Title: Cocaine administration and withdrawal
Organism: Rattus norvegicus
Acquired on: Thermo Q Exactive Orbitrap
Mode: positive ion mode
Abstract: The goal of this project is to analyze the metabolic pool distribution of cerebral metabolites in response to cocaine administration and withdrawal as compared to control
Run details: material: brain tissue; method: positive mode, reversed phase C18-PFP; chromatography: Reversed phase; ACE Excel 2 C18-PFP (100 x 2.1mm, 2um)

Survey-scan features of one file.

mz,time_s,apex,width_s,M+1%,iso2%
251.9,31,3.0e4,1,-,-
247.8,32,6.7e4,3,-,-
308.2,32,6.5e4,3,-,-
256.1,32,2.7e4,4,-,-
194.8,32,1.1e5,3,-,-
184.2,32,8.1e4,3,-,-
248.9,32,6.7e4,4,-,-
120.3,32,4.9e4,4,-,-
430.6,32,4.3e4,2,43,-
254.3,32,4.0e4,2,-,-
332.6,32,3.8e4,3,-,-
302.9,32,3.5e4,4,-,-
613.7,32,3.5e4,5,-,-
600.4,32,3.4e4,3,-,-
445.1,32,3.4e4,3,-,-
260.7,32,3.4e4,4,-,-
581.3,32,3.1e4,1,-,-
231.0,32,3.0e4,4,-,-
287.7,32,2.9e4,3,-,-
439.7,32,2.9e4,3,-,-
415.4,32,2.8e4,2,-,-
234.0,33,1.0e5,3,-,-
246.3,33,5.0e4,4,-,-
513.9,33,4.8e4,4,-,-
514.9,33,4.7e4,5,-,-
399.7,33,3.4e4,3,-,-
438.3,33,3.4e4,2,-,-
418.2,33,2.9e4,3,-,-
432.4,33,2.8e4,3,-,-
525.8,33,2.8e4,3,-,-
413.9,33,2.8e4,2,-,-
400.6,33,8.1e4,4,-,-
401.6,33,6.5e4,3,-,-
416.2,33,5.8e4,3,-,-
262.8,33,5.8e4,3,-,-
161.1,33,5.3e4,5,-,-
305.6,33,5.0e4,3,-,-
204.2,33,4.6e4,3,-,-
306.6,33,4.4e4,3,-,-
381.4,33,4.3e4,3,-,-
333.6,33,4.2e4,3,-,-
431.5,33,4.1e4,2,-,-
472.0,33,4.0e4,3,-,-
458.3,33,3.9e4,2,-,-
380.5,33,3.7e4,2,-,-
486.4,33,3.6e4,2,-,-
203.0,33,3.6e4,4,-,-
282.9,33,3.5e4,5,-,-
255.0,33,3.5e4,3,-,-
397.2,33,3.5e4,5,-,-
417.8,33,3.4e4,2,-,-
471.0,33,3.3e4,3,-,-
536.2,33,3.1e4,3,-,-
692.8,33,3.0e4,2,-,-
468.9,33,3.0e4,6,-,-
324.5,33,2.9e4,4,-,-
659.6,33,2.9e4,5,-,-
422.4,33,2.8e4,4,-,-
722.3,33,2.8e4,2,-,-
367.4,33,2.7e4,3,-,-
251.1,33,7.9e4,3,-,-
265.2,33,6.4e4,3,-,-
415.1,33,6.0e4,3,-,-
366.6,33,4.6e4,2,-,-
249.9,33,3.9e4,4,-,-
403.6,33,3.8e4,3,-,-
142.7,33,3.7e4,3,-,-
467.1,33,3.6e4,8,-,-
559.1,33,3.6e4,4,-,-
558.1,33,3.5e4,3,-,-
429.6,33,3.4e4,3,-,-
444.2,33,3.4e4,6,-,-
261.9,33,2.7e4,2,-,-
303.9,34,6.7e4,3,-,-
586.6,34,3.5e4,7,-,-
544.3,34,3.5e4,4,-,-
416.8,34,3.1e4,3,-,-
756.6,34,3.1e4,3,-,-
702.2,34,3.1e4,8,-,-
524.7,34,3.1e4,4,-,-
485.2,34,3.1e4,2,-,-
252.3,34,3.1e4,2,-,-
424.7,34,2.8e4,2,-,-
530.3,34,2.7e4,5,-,-
451.1,34,2.7e4,3,-,-
300.9,34,5.3e4,2,-,-
86.3,34,2.9e4,4,-,-
723.6,34,2.9e4,2,-,-
579.4,34,2.9e4,3,-,-
423.6,34,2.8e4,3,-,-
591.7,34,2.8e4,3,-,-
215.1,35,9.3e4,2,-,-
505.1,35,4.2e4,6,-,-
236.9,35,3.8e4,6,-,-
298.4,35,3.2e4,4,-,-
112.3,35,2.8e4,5,-,-
608.7,35,3.8e4,6,-,-
226.2,35,3.4e4,3,-,-
556.8,35,3.4e4,8,-,-
388.8,35,3.2e4,3,-,-
462.4,36,3.5e4,4,-,-
692.5,36,2.7e4,4,-,-
85.1,36,8.6e4,3,-,-
604.0,36,5.7e4,4,-,-
513.0,36,5.4e4,3,-,-
798.5,36,5.3e4,3,-,-
610.9,36,4.9e4,2,-,-
868.6,36,3.7e4,5,-,-
978.9,36,3.2e4,5,-,-
769.5,36,2.9e4,2,-,-
494.7,36,1.2e5,2,27,-
243.0,36,1.1e5,3,-,-
478.8,36,1.0e5,3,-,-
594.8,36,1.0e5,1,26,-
171.0,36,9.2e4,4,-,-
526.9,36,7.5e4,3,42,-
193.0,36,7.0e4,3,-,-
546.8,36,6.7e4,3,-,-
714.6,36,6.7e4,3,-,-
159.1,36,6.6e4,3,-,-
603.5,36,6.5e4,3,-,-
782.6,36,6.0e4,3,59,-
614.8,36,5.9e4,3,47,-
678.8,36,5.7e4,4,-,-
284.0,36,5.7e4,3,-,-
375.0,36,5.5e4,3,-,-
664.7,36,4.4e4,4,-,-
200.2,36,4.4e4,3,-,-
882.7,36,4.4e4,4,-,-
542.9,36,4.2e4,2,-,-
655.8,36,4.2e4,3,-,-
530.8,36,4.2e4,4,-,-
784.6,36,3.8e4,4,-,-
444.8,36,3.8e4,4,-,-
945.9,36,3.7e4,4,-,-
293.0,36,3.7e4,2,-,-
739.8,36,3.6e4,3,-,-
749.5,36,3.4e4,3,-,-
624.0,36,3.4e4,4,-,-
768.5,36,3.1e4,3,-,-
884.0,36,3.1e4,2,-,-
971.3,36,3.1e4,4,-,-
484.2,36,2.9e4,5,-,-
780.7,36,2.9e4,5,-,-
426.8,37,1.2e5,2,-,-
410.7,37,1.2e5,3,-,-
578.7,37,1.1e5,2,38,-
562.8,37,9.6e4,3,38,-
646.7,37,9.5e4,3,33,-
442.8,37,9.4e4,2,-,-
730.6,37,7.5e4,2,-,-
662.6,37,7.4e4,3,52,-
223.0,37,7.0e4,6,-,-
610.6,37,6.7e4,3,-,-
394.8,37,6.2e4,2,-,-
512.7,37,6.0e4,2,-,-
451.9,37,6.0e4,3,-,-
746.5,37,5.9e4,2,51,-
109.1,37,5.9e4,3,-,-
462.9,37,5.8e4,2,-,-
596.8,37,5.7e4,3,-,-
694.7,37,5.4e4,4,-,-
753.0,37,5.1e4,3,-,-
848.8,37,4.9e4,3,-,-
496.8,37,4.8e4,3,-,-
503.9,37,4.3e4,3,-,-
458.8,37,4.1e4,3,-,-
929.5,37,3.9e4,3,-,-
852.4,37,3.9e4,3,-,-
657.1,37,3.9e4,6,-,-
866.5,37,3.8e4,3,-,-
696.6,37,3.8e4,6,-,-
949.6,37,3.7e4,4,-,-
766.5,37,3.5e4,4,-,-
911.9,37,3.5e4,3,-,-
261.0,37,3.5e4,3,-,-
360.9,37,3.5e4,3,-,-
713.3,37,3.5e4,3,-,-
944.0,37,3.4e4,4,-,-
344.9,37,3.3e4,4,-,-
813.0,37,3.2e4,7,-,-
652.7,37,3.1e4,3,-,-
599.2,37,3.1e4,3,-,-
721.9,37,2.9e4,5,-,-
673.9,37,2.9e4,4,-,-
460.4,37,2.7e4,3,-,-
189.3,37,1.1e5,3,-,-
587.7,37,7.8e4,4,54,-
519.9,37,5.9e4,3,50,-
834.6,37,5.8e4,3,-,-
383.9,37,5.6e4,2,-,-
435.9,37,5.6e4,2,-,-
526.2,37,5.6e4,3,-,-
801.9,37,5.5e4,3,-,-
580.9,37,5.2e4,2,58,-
626.4,37,4.9e4,4,-,-
931.5,37,4.8e4,2,-,-
605.9,37,4.6e4,3,-,-
902.6,37,4.6e4,6,-,-
467.9,37,4.6e4,3,-,-
621.7,37,4.5e4,2,-,-
997.1,37,4.4e4,3,-,-
634.5,37,4.4e4,6,-,-
823.6,37,4.3e4,5,64,-
967.5,37,4.3e4,3,91,-
635.6,37,4.3e4,2,-,-
711.3,37,4.3e4,3,-,-
679.9,37,4.2e4,6,-,-
564.7,37,4.1e4,3,-,-
894.6,37,4.1e4,3,-,-
571.9,37,3.9e4,3,-,-
735.2,37,3.8e4,6,-,-
759.7,37,3.7e4,4,-,-
598.7,37,3.7e4,7,-,-
839.7,37,3.7e4,3,-,-
994.9,37,3.7e4,3,78,-
586.1,37,3.6e4,3,-,-
705.3,37,3.6e4,4,-,-
552.1,37,3.5e4,6,-,-
907.7,37,3.5e4,4,-,-
956.6,37,3.5e4,3,-,-
629.7,37,3.5e4,4,-,-
927.3,37,3.5e4,5,-,-
857.6,37,3.5e4,2,-,-
583.7,37,3.4e4,3,-,-
659.2,37,3.3e4,3,-,-
558.5,37,3.3e4,3,-,-
478.1,37,3.3e4,3,-,-
819.1,37,3.2e4,4,-,-
799.7,37,3.2e4,3,-,-
667.9,37,3.2e4,3,-,-
600.0,37,3.1e4,5,-,-
870.6,37,3.1e4,3,-,-
707.4,37,3.0e4,2,-,-
763.9,37,2.9e4,7,-,-
352.0,37,2.9e4,3,-,-
925.4,37,2.9e4,3,-,-
979.8,37,2.8e4,4,-,-
453.9,37,2.8e4,3,-,-
789.4,37,2.7e4,3,-,-
296.9,37,1.1e5,1,-,-
280.9,37,1.0e5,1,-,-
956.1,37,9.5e4,2,-,-
232.1,37,9.3e4,3,-,-
871.5,37,9.3e4,3,52,-
516.3,37,8.2e4,1,-,-
310.9,37,7.9e4,3,-,-
890.8,37,7.9e4,2,34,-
848.2,37,7.5e4,2,-,-
815.9,37,7.4e4,3,71,-
922.3,37,7.1e4,4,83,-
84.2,37,7.0e4,2,-,-
936.0,37,6.9e4,2,48,-
692.9,37,6.7e4,3,54,-
671.6,37,6.5e4,5,-,-
808.6,37,6.4e4,4,-,-
883.3,37,6.2e4,1,-,-
773.7,37,6.2e4,2,77,-
678.1,37,6.1e4,3,-,-
740.6,37,6.1e4,3,55,-
555.9,37,6.1e4,2,-,-
589.8,37,6.0e4,2,-,-
568.1,37,5.9e4,2,-,-
781.8,37,5.8e4,3,-,-
833.4,37,5.8e4,3,-,-
632.1,37,5.8e4,2,-,-
828.2,37,5.8e4,3,-,-
984.9,37,5.7e4,2,60,-
999.6,37,5.7e4,3,-,-
604.7,37,5.6e4,4,-,-
529.9,37,5.6e4,3,-,-
767.5,37,5.5e4,3,-,-
645.7,37,5.5e4,3,-,-
508.5,37,5.4e4,3,-,-
845.2,37,5.3e4,2,-,-
674.8,37,5.3e4,3,64,-
724.8,37,5.3e4,3,-,-
736.0,37,5.3e4,3,62,-
620.7,37,5.3e4,3,-,-
955.0,37,5.3e4,3,-,-
959.7,37,5.2e4,3,-,-
943.6,37,5.2e4,3,-,-
897.7,37,5.2e4,4,89,-
764.5,37,5.1e4,4,-,-
750.6,37,5.1e4,4,-,-
561.8,37,5.0e4,3,-,-
887.2,37,5.0e4,2,-,-
970.4,37,5.0e4,3,-,-
791.1,37,5.0e4,4,-,-
804.3,37,5.0e4,3,61,-
787.7,37,4.9e4,5,-,-
653.5,37,4.9e4,3,-,-
636.7,37,4.9e4,2,-,-
932.7,37,4.8e4,3,74,-
682.9,37,4.8e4,3,-,-
554.8,37,4.8e4,1,-,-
888.2,37,4.7e4,3,-,-
745.0,37,4.6e4,3,-,-
708.5,37,4.6e4,4,-,-
689.4,37,4.6e4,5,-,-
497.9,37,4.6e4,3,-,-
567.0,37,4.5e4,3,-,-
639.6,37,4.5e4,4,65,-
800.4,37,4.5e4,3,-,-
874.3,37,4.5e4,3,-,-
536.9,37,4.5e4,4,-,-
695.6,37,4.5e4,2,-,-
963.9,37,4.5e4,4,-,-
904.5,37,4.4e4,4,-,-
545.1,37,4.4e4,2,-,-
628.8,37,4.4e4,2,-,-
616.6,37,4.3e4,2,-,-
219.1,37,4.3e4,2,-,-
879.7,37,4.3e4,3,-,-
643.6,37,4.2e4,2,-,-
477.1,37,4.2e4,1,-,-
690.8,37,4.2e4,2,-,-
618.6,37,4.1e4,3,-,-
686.0,37,4.1e4,6,-,-
661.2,37,4.1e4,5,-,-
830.8,37,4.1e4,4,-,-
930.4,37,4.1e4,4,-,-
847.4,37,4.0e4,2,-,-
915.7,37,4.0e4,3,87,-
876.1,37,4.0e4,3,-,-
706.7,37,4.0e4,2,-,-
680.9,37,4.0e4,5,-,-
542.1,37,4.0e4,2,-,-
796.2,37,3.9e4,3,-,-
315.9,37,3.9e4,3,-,-
794.1,37,3.9e4,2,60,-
734.5,37,3.9e4,3,-,-
633.8,37,3.9e4,2,-,-
760.9,37,3.9e4,3,-,-
825.5,37,3.9e4,2,-,-
912.8,37,3.8e4,3,-,-
547.9,37,3.8e4,2,-,-
914.8,37,3.8e4,3,-,-
831.7,37,3.8e4,3,-,-
755.3,37,3.8e4,4,-,-
560.9,37,3.8e4,3,-,-
491.9,37,3.8e4,1,-,-
660.5,37,3.7e4,4,-,-
939.7,37,3.7e4,4,-,-
595.6,37,3.7e4,2,-,-
728.2,37,3.7e4,2,-,-
863.1,37,3.7e4,5,-,-
743.6,37,3.6e4,3,-,-
670.4,37,3.6e4,3,-,-
480.8,37,3.6e4,6,-,-
559.9,37,3.6e4,3,-,-
779.9,37,3.6e4,2,-,-
976.0,37,3.5e4,4,-,-
789.9,37,3.5e4,4,-,-
573.8,37,3.5e4,3,-,-
601.0,37,3.5e4,4,-,-
858.5,37,3.5e4,3,-,-
593.5,37,3.4e4,6,-,-
827.1,37,3.4e4,4,-,-
703.6,37,3.3e4,3,-,-
548.8,37,3.3e4,3,-,-
498.8,37,3.0e4,3,-,-
608.0,37,3.0e4,7,-,-
901.4,37,3.0e4,4,-,-
447.0,37,3.0e4,3,-,-
533.2,37,3.0e4,2,-,-
583.2,37,3.0e4,5,-,-
701.2,37,2.9e4,7,-,-
470.6,37,2.9e4,5,-,-
459.8,37,2.8e4,6,-,-
754.3,37,2.8e4,5,-,-
571.3,37,2.8e4,4,-,-
818.6,38,9.5e4,2,-,-
939.1,38,9.0e4,3,42,-
927.0,38,8.2e4,3,-,-
806.4,38,8.0e4,3,53,-
246.3,38,7.8e4,2,-,-
821.7,38,7.8e4,3,-,-
827.8,38,7.7e4,3,-,-
699.1,38,7.4e4,4,-,-
952.0,38,7.0e4,2,-,-
869.9,38,6.9e4,2,68,-
906.3,38,6.8e4,2,-,-
114.2,38,6.8e4,2,-,-
722.6,38,6.6e4,2,-,-
837.8,38,6.5e4,1,52,-
972.7,38,6.3e4,3,55,-
863.6,38,6.2e4,3,-,-
704.7,38,6.2e4,3,-,-
826.5,38,6.2e4,1,-,-
920.1,38,6.1e4,2,63,-
654.1,38,6.0e4,3,-,-
889.6,38,5.9e4,2,-,-
112.2,38,5.8e4,1,-,-
964.9,38,5.7e4,2,77,-
867.9,38,5.7e4,3,-,-
756.5,38,5.6e4,2,-,-
687.9,38,5.6e4,3,-,-
549.8,38,5.5e4,1,-,-
777.8,38,5.5e4,3,64,-
